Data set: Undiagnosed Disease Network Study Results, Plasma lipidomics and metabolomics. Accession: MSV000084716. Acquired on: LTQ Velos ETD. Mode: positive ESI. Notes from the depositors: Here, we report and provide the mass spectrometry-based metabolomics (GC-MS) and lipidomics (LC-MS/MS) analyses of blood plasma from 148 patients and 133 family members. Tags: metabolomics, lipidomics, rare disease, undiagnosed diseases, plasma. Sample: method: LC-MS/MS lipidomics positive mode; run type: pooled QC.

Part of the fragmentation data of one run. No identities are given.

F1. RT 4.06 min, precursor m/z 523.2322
95.0861	33
97.0644	54
123.0415	100
123.0809	34
137.0582	41
181.0841	46
209.0795	52
223.0943	76
237.1106	49
253.1093	34
295.1491	41
323.1455	48
337.1651	38
351.1899	33
379.1713	33
393.1903	42
433.1507	59
465.1714	37

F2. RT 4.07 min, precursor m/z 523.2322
279.2028	14
293.0946	12
295.2294	11
309.2910	12
335.2705	15
351.2597	11
393.2116	24
409.2039	24
425.2448	11
435.2690	20
449.3778	13
463.1538	51
465.2316	100
477.3788	17
479.2133	11
504.5717	35
505.3397	85
506.2879	18

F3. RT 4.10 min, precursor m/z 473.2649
123.1599	11
255.1412	9
267.1694	11
269.1554	13
283.1797	12
329.2788	9
341.2968	9
343.2277	22
385.2658	15
413.1522	22
415.2617	16
417.3523	12
427.3824	10
437.3596	24
438.3736	13
454.2219	11
455.3495	100
456.3017	75

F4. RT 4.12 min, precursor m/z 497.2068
197.0743	14
301.1404	3
401.2428	45
409.1782	3
419.2037	100
419.8275	2
439.1861	2
440.1490	8
441.1747	8
447.1926	22
465.1928	59
479.2618	29

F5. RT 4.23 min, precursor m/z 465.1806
331.1450	4
377.0604	3
387.1655	63
409.0941	70
433.1441	100
433.7934	3

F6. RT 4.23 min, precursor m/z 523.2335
281.1780	5
293.1413	4
295.2163	7
309.2643	8
323.2344	5
365.0680	6
391.3177	7
393.2600	14
407.1786	5
409.2815	7
423.3756	4
435.3274	7
447.3236	5
463.3796	18
465.1978	100
488.3814	6
505.3667	32
506.3437	9

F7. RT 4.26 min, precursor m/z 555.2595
253.1156	4
295.0389	3
309.2199	3
311.0747	5
337.2367	3
351.2480	3
367.1822	4
425.2338	10
465.3736	6
467.2657	4
481.3426	3
495.3083	7
496.5641	8
497.2587	100
499.1102	3
537.4034	14
538.4460	5
546.8875	12

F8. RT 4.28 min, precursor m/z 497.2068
197.0630	13
301.1328	2
401.2357	44
419.2047	100
419.8693	3
439.1719	2
440.1973	8
441.1855	7
447.1847	20
465.1918	57
465.8265	2
479.1996	29

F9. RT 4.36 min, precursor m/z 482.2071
351.1706	3
352.1808	2
421.3886	4
422.3086	3
447.2876	2
463.3748	6
464.3867	15
465.1971	100
465.9018	3

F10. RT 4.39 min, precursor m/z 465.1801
331.2012	3
377.1619	2
387.2414	67
409.1592	64
433.1943	100
433.8817	2

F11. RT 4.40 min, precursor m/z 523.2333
237.2411	3
249.1741	3
251.1609	3
253.1757	3
279.1408	6
280.9589	4
293.0578	3
295.0767	4
309.2747	4
335.2700	4
337.3355	4
393.3298	5
435.4648	4
463.4803	6
465.2026	100
479.2928	6
505.1855	26
517.3667	4

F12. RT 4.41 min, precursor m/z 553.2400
267.2074	2
279.0809	3
295.2213	2
309.1387	4
321.1005	2
323.2293	3
365.2254	3
367.2337	3
423.3361	5
439.2744	2
463.1237	2
465.2814	12
466.2445	7
493.1972	7
495.1964	100
534.3975	4
535.3680	12
536.3936	4

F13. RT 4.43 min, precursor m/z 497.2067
197.0989	14
301.2573	2
401.2419	45
419.2620	100
419.9332	3
439.2316	5
440.2065	16
441.2043	12
447.1883	22
465.2304	57
479.2748	29

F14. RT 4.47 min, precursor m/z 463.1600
275.0083	11
351.0398	18
407.1023	100
463.1645	30

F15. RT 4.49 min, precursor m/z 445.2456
195.2087	8
197.0717	9
255.1867	12
315.1773	15
325.1078	9
357.3160	9
371.2591	9
385.2976	30
387.2817	17
399.3383	21
401.1237	13
409.3681	25
410.2980	16
426.3607	16
427.3085	98
428.2509	100
429.1475	49
436.7531	73

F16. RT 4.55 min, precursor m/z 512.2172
184.1961	3
381.2007	3
423.2591	2
424.1854	2
452.2716	3
466.2328	6
467.2350	14
477.3563	5
493.3318	3
494.4613	19
495.2768	100
503.2485	7
503.9240	2

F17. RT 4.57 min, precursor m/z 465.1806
331.1491	4
377.1206	2
387.1982	65
409.1289	36
433.1788	100
433.8499	3

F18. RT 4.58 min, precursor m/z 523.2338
163.1344	3
239.0732	3
265.2008	3
277.0126	4
337.2922	4
345.2869	3
349.1406	4
365.3270	3
421.2122	3
423.2188	3
449.4738	4
460.5598	4
462.7070	3
463.3589	15
465.2197	100
478.9594	3
505.3156	11
506.3545	7

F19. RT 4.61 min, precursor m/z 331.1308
83.0681	9
101.0803	4
175.0295	66
181.0176	8
227.0345	8
231.1017	43
275.0955	100
301.2402	2
313.2075	8

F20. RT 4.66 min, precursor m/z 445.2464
178.1802	10
185.0515	13
237.2660	15
255.1091	12
272.2616	9
276.2866	9
291.1742	17
325.3127	31
355.3191	10
385.2728	22
387.2347	15
399.4244	14
409.3877	11
410.2104	25
427.3081	100
428.4629	72
429.3605	55
437.0793	27

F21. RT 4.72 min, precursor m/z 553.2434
251.1241	9
253.2413	6
265.1583	6
281.2148	7
307.2139	7
309.1278	11
323.1501	8
365.2963	7
379.1596	7
423.2370	18
463.3423	7
465.3362	10
479.3651	6
493.3187	19
495.2094	100
507.3953	8
535.3372	32
536.4285	7

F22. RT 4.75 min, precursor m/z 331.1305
83.0974	9
101.0907	5
175.0163	68
180.9886	8
226.9933	9
231.0675	38
275.0532	100
313.2141	9
314.2511	2

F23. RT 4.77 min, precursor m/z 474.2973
109.0901	4
123.0590	8
139.1214	5
169.1409	5
225.1140	4
255.2196	6
283.1556	4
387.2261	13
397.1139	12
411.2807	4
414.1690	4
421.2609	4
438.2666	5
439.2071	34
455.3139	9
456.4175	31
457.2391	100
465.8839	5

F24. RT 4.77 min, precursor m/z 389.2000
175.0167	3
277.0752	4
331.1315	3
332.1346	33
333.1367	100
389.1979	40

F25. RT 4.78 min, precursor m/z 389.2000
331.1688	5
332.1559	37
333.1300	100
371.2131	8
372.2551	7

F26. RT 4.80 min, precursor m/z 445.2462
269.1173	8
297.2165	7
313.2038	9
315.2261	8
333.3059	7
357.2511	13
371.0715	8
385.1474	15
387.2879	14
399.4027	14
403.3514	7
409.1299	13
410.2588	11
427.2276	100
428.3409	76
429.1866	18
433.1770	6
436.7609	41

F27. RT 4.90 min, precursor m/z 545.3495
255.2433	11
285.1292	10
354.9508	13
415.1360	29
423.3390	26
441.2962	10
455.3564	18
457.2599	22
469.4990	13
485.1893	36
486.3199	11
487.4052	27
509.3146	11
510.4090	25
513.3827	12
526.7121	19
527.3849	100
528.3013	62

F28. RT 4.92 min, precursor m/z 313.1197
83.0865	53
123.0736	3
175.0145	24
181.0989	5
183.0994	4
185.1280	3
225.1741	7
227.0456	6
231.2091	5
239.2167	4
253.2545	8
255.1245	5
257.0779	100
267.1650	10
271.2151	5
277.1682	5
283.1956	3
295.2134	35

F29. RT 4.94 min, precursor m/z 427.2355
181.0500	15
183.0426	14
185.1016	45
195.1482	14
237.0342	15
239.1714	14
269.2545	20
295.1588	20
297.2492	36
315.2789	77
339.3077	17
353.2467	14
367.2940	32
369.1960	13
381.2970	22
391.3423	17
409.2583	100
410.3096	22

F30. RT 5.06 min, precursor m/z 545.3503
283.2451	11
355.3576	13
415.2326	27
423.3445	12
441.3217	12
455.4566	25
469.5391	10
471.2831	10
485.2857	33
486.5023	12
487.4258	23
489.2945	16
501.3815	14
509.5697	19
510.3711	28
513.5867	12
527.3652	100
528.2944	78

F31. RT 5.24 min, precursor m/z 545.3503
269.1596	6
321.6866	7
322.3768	10
343.9717	7
399.3121	6
415.4070	11
457.3121	6
469.2453	8
485.4085	14
486.9404	8
489.3151	9
509.5894	9
510.3788	13
526.3592	8
527.3743	60
528.3846	26
536.2800	100
537.0311	28

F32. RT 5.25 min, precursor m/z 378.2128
99.0858	49
101.1057	23
111.0568	20
113.1306	31
115.0999	37
123.0263	26
141.0636	38
157.1849	52
231.1330	14
248.0945	43
318.1664	16
322.2507	13
327.2439	12
336.2156	13
343.1445	18
359.3656	13
360.2627	100
361.2113	70

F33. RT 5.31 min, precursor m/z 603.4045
94.9600	6
98.9836	11
124.0094	6
155.0106	54
175.1512	8
189.1633	14
203.1794	15
245.2246	8
269.2263	49
287.2375	100
317.0622	10
335.7892	6
361.2751	30
367.6962	5
441.2435	19
454.3608	6
576.6284	5
603.3975	11

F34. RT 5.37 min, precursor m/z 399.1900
101.0961	3
143.0107	4
199.0733	30
287.0686	11
299.1624	11
343.1310	100

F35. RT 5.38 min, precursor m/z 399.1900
199.0691	12
299.1481	78
343.1270	100
381.2956	4

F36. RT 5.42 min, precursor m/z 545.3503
137.1581	10
253.1956	9
278.9201	14
327.2877	8
355.2414	9
385.2323	9
415.1410	14
443.5045	11
480.1692	8
485.4420	19
489.3767	11
499.5617	8
509.3954	10
510.3025	26
527.3417	77
528.4915	26
535.7665	23
536.6385	100

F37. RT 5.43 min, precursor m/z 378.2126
95.1008	17
97.1213	50
99.1329	59
101.1267	18
111.0601	20
113.0849	29
115.0865	37
123.1240	40
141.0835	27
142.1132	17
157.0476	47
231.2026	14
248.1988	43
321.2621	16
322.1877	22
343.2344	39
360.3255	84
361.2856	100

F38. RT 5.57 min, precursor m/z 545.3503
272.2465	99
273.2962	100
274.3196	14
322.8933	2
371.3002	3
372.1837	2
415.2044	3
417.2805	2
431.2447	3
439.3026	3
469.4346	4
484.8399	3
509.5454	5
510.4648	2
513.5243	3
526.5594	4
527.5842	18
528.4586	5

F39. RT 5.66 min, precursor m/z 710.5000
580.4088	2
691.9645	10
692.6010	100
693.4822	35

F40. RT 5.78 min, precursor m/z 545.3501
186.0091	21
253.1920	19
283.1391	26
299.1535	15
328.3811	22
403.1827	16
429.1940	15
470.4260	18
473.3173	17
485.2354	44
487.5712	20
509.3520	20
510.3909	23
515.4066	15
526.4077	18
527.4402	100
528.3557	71
536.6334	26

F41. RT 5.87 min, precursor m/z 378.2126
95.1149	15
97.0516	39
99.1293	51
101.1173	30
111.1101	22
113.0694	30
115.0470	32
123.1357	28
137.0970	15
157.1055	33
191.1397	12
248.2067	31
318.1653	12
321.1195	12
322.1960	17
343.2440	21
360.2544	92
361.1570	100

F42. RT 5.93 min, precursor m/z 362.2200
97.0906	10
99.0778	21
111.1517	9
113.1012	14
115.1303	9
123.1582	9
139.0916	5
141.1193	5
157.0775	12
181.1836	4
215.0741	6
243.0892	5
260.2308	7
302.2108	8
327.2399	14
343.3348	8
344.3938	34
345.2108	100

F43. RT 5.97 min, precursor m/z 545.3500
209.2481	9
227.1626	8
237.2234	9
271.2857	6
353.3383	9
401.7531	7
415.4056	11
443.3640	12
457.4503	17
469.3373	7
485.4356	11
501.3484	20
510.4261	26
513.4987	11
526.3647	36
527.3506	100
528.3724	38
536.4304	8

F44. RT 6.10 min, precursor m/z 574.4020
123.0836	8
277.2918	9
295.2578	8
444.3718	8
445.4313	9
481.1172	19
486.2156	9
487.4479	12
488.3458	10
497.3626	11
513.6528	10
515.4534	8
521.3632	14
539.3774	47
555.5899	14
556.4133	41
557.4589	100
558.9897	8

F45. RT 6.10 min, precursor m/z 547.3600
167.0621	6
280.9287	6
417.2507	19
445.3375	6
447.2845	9
451.3282	11
452.3505	11
473.4631	7
487.4134	34
488.4614	12
489.3492	12
501.3439	11
511.4193	9
512.4490	8
529.2997	100
530.3946	68
536.0685	7
538.1843	13

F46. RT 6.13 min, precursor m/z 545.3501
123.1012	37
139.1370	11
185.1838	32
210.1989	16
215.2124	15
223.1708	19
261.2116	17
341.1533	22
372.3634	11
401.2593	12
415.2600	19
429.4069	22
444.0098	28
472.4080	25
509.6783	13
513.3011	14
526.5715	14
527.4635	100

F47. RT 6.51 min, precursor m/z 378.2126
97.0861	24
99.0347	49
101.0837	19
111.1013	31
112.9899	39
115.0983	40
123.1451	20
131.1321	12
141.0847	19
142.1211	12
157.1375	33
248.1832	35
290.2631	19
318.0743	14
343.1828	15
359.2726	19
360.2530	100
361.2027	84

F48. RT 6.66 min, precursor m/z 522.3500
104.1069	3
184.0735	100
185.0771	38
186.0778	29
504.3358	3

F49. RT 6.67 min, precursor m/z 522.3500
184.0798	84
185.1003	33
186.0372	22
502.3461	4
503.4358	26
504.3749	100

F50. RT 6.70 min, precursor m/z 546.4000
104.1070	43
105.1102	11
124.9998	2
133.0861	4
184.0737	100
185.0773	34
186.0781	18
291.2325	4
527.3325	5
528.3370	7

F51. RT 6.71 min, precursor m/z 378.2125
95.1236	15
97.0861	30
99.1063	38
101.0543	19
111.0455	22
113.0155	30
115.0458	30
123.1620	19
137.0556	11
141.0392	20
157.0511	34
248.1299	24
318.2963	13
342.2659	20
343.2392	18
359.2833	25
360.2914	100
361.2095	64

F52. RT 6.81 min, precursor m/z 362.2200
99.0604	24
101.0399	16
111.1220	8
113.1000	16
115.0981	11
123.1351	13
157.0019	17
204.1330	15
260.2232	8
270.2364	26
285.2569	8
287.2446	9
302.1779	16
326.3864	10
327.2357	10
343.4193	13
344.3136	51
345.1753	100

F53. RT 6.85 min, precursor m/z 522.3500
104.1069	40
105.1101	13
184.0736	100
185.0772	36
186.0778	23
504.3358	10
522.3461	17

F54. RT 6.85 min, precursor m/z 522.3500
184.0841	26
185.0848	10
186.0843	5
502.7253	5
503.4259	59
504.3822	100
505.1509	2

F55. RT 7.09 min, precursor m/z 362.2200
97.1059	14
99.0737	22
111.0723	7
113.0825	16
141.1553	6
181.2275	6
215.2648	5
232.2278	5
260.2164	7
285.2201	6
302.3166	7
320.2245	5
326.2949	6
327.2586	11
334.3924	5
343.3710	16
344.3436	43
345.1921	100

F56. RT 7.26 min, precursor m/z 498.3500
104.1069	6
105.1103	2
184.0736	100
185.0772	40
186.0778	30
480.3357	3
498.3456	3

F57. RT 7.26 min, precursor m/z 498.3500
104.0357	2
184.0540	100
185.0411	36
186.0284	20
478.2938	5
479.3689	79
480.3422	96

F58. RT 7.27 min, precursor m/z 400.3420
85.0392	3
199.1582	3
200.0836	1
239.2294	4
299.1597	14
300.1722	10
311.2961	1
341.3001	32
382.3624	1
383.3259	2
400.3479	100

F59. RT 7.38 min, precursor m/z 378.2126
101.1155	19
111.0489	14
113.1530	23
115.1188	29
123.1577	17
141.0751	14
142.1220	9
157.0775	41
159.1425	9
195.1553	20
196.1050	11
248.2172	22
318.1887	13
327.2278	15
342.3682	13
343.2399	27
360.3276	100
361.1978	72

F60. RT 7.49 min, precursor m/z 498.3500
104.1069	37
105.1103	11
184.0736	100
185.0772	32
186.0779	16
479.3329	6
480.3358	6
498.3461	14

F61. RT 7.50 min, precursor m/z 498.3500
185.1361	14
186.1388	3
479.4838	100
480.2495	39

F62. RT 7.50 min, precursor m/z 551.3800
146.9820	57
346.3338	30
368.3154	4
491.3026	3
492.3083	100
551.3821	35

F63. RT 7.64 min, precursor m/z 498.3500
104.1070	45
105.1102	15
184.0737	100
185.0773	38
186.0780	27
315.2811	3
479.3334	3
480.3362	11
498.3469	27

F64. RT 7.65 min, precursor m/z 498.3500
104.1015	10
105.1105	4
184.0471	33
185.0672	12
186.0811	5
478.3778	4
479.4260	100
480.3623	74
480.9969	2

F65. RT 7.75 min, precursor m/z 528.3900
104.1070	45
184.0737	100
258.1104	3
345.3277	2
510.3835	13
528.3939	49

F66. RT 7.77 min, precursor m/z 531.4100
104.1069	41
105.1102	14
184.0736	100
185.0772	33
186.0778	22
512.3933	4
513.3953	9
531.4062	19

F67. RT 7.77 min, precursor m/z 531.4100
184.0659	30
185.0577	11
186.0636	4
511.5273	4
512.5000	100
513.4498	83

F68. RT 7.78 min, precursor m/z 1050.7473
104.1070	57
105.1102	3
125.0000	3
184.0737	100
185.0772	5
258.1107	3
504.3461	9
505.3493	2
511.3897	8
512.3933	2
522.3570	45
523.3596	13
529.4000	44
530.4035	12

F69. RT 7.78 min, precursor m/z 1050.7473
504.4066	15
511.4476	14
522.4241	100
523.3945	3
528.7097	8
529.4371	98
536.4017	7
543.4650	8
625.5053	41
631.6515	3
632.5588	39
991.7985	2

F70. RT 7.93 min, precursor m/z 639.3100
337.0237	6
338.0273	5
339.0286	4
393.0866	7
394.0901	13
395.0922	9
470.1207	3
471.1227	4
525.1783	3
526.1843	18
527.1870	37
581.2441	2
582.2465	26
583.2496	100
639.3119	9

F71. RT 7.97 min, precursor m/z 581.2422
525.3362	100
526.0894	38

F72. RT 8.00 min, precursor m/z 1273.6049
525.2307	11
581.3031	36
637.3537	100

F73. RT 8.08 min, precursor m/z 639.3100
337.0249	3
338.0269	3
393.0869	5
394.0903	9
395.0919	7
471.1239	3
525.1810	2
526.1845	15
527.1872	32
582.2468	24
583.2496	100
639.3120	15

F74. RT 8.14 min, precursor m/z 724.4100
454.3743	15
472.1143	18
480.1875	16
517.3207	15
593.6672	14
594.3679	25
606.2429	14
661.7466	15
662.8893	15
664.5969	28
665.7803	14
666.6047	22
688.7011	17
689.4965	47
705.5682	43
706.5662	100
707.5046	97
716.0067	39
